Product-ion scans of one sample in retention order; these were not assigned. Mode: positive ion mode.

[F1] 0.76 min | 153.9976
109.958=100 / 127.969=6 / 130.981=65 / 153.997=20

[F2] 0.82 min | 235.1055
111.053=19 / 131.973=3 / 151.039=50 / 175.074=2 / 189.127=3 / 217.084=3 / 217.122=3 / 217.158=3 / 227.012=3 / 235.105=100

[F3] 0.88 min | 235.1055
111.053=18 / 151.039=49 / 175.112=2 / 189.091=2 / 217.087=2 / 217.159=3 / 235.106=100

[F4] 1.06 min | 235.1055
111.053=18 / 151.039=46 / 217.085=2 / 217.122=2 / 217.158=3 / 235.106=100

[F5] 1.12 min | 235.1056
111.053=18 / 151.039=44 / 175.148=2 / 217.086=2 / 217.122=2 / 217.159=3 / 235.106=100

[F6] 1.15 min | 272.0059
133.974=9 / 148.974=12 / 158.995=13 / 171.990=10 / 174.990=16 / 177.005=10 / 186.989=7 / 205.000=13 / 220.995=18 / 230.978=31 / 238.896=8 / 248.882=14 / 248.990=100 / 249.042=11 / 266.891=12 / 266.999=36 / 267.053=9 / 272.006=10

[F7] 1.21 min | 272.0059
133.974=7 / 148.974=9 / 158.994=8 / 171.990=9 / 174.989=8 / 176.968=6 / 192.963=11 / 202.984=8 / 209.894=6 / 220.996=13 / 230.979=24 / 239.005=6 / 248.882=14 / 248.990=100 / 249.042=5 / 266.891=11 / 267.000=37 / 267.053=11

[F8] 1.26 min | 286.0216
157.014=13 / 157.973=8 / 158.994=14 / 173.010=19 / 174.990=46 / 189.005=34 / 190.984=10 / 198.989=10 / 201.005=35 / 217.000=30 / 219.015=64 / 220.995=26 / 232.994=9 / 239.005=8 / 244.994=25 / 263.005=85 / 281.016=100 / 286.022=20

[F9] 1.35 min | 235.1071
111.053=16 / 151.039=47 / 217.013=3 / 217.158=3 / 235.106=100

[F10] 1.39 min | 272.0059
130.999=6 / 133.973=5 / 148.974=8 / 158.994=9 / 171.990=9 / 176.968=5 / 192.963=7 / 202.983=4 / 230.979=30 / 248.880=8 / 248.989=100 / 249.041=6 / 266.891=8 / 267.000=39 / 272.006=9

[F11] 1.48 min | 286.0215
157.015=20 / 157.974=12 / 158.994=13 / 170.995=9 / 171.991=9 / 173.011=22 / 174.989=61 / 189.005=40 / 190.984=11 / 201.005=49 / 216.999=30 / 219.016=69 / 220.995=36 / 239.004=13 / 244.994=34 / 263.005=81 / 281.016=100 / 286.022=16

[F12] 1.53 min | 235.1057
111.053=18 / 151.038=50 / 217.013=3 / 217.121=2 / 217.159=3 / 235.105=100

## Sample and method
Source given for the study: environmental samples
Instrument: LTQ Orbitrap Elite
Study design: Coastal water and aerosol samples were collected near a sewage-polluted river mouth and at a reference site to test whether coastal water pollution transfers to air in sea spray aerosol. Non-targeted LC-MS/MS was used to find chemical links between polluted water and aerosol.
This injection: material: sea spray aerosol on filter
Title: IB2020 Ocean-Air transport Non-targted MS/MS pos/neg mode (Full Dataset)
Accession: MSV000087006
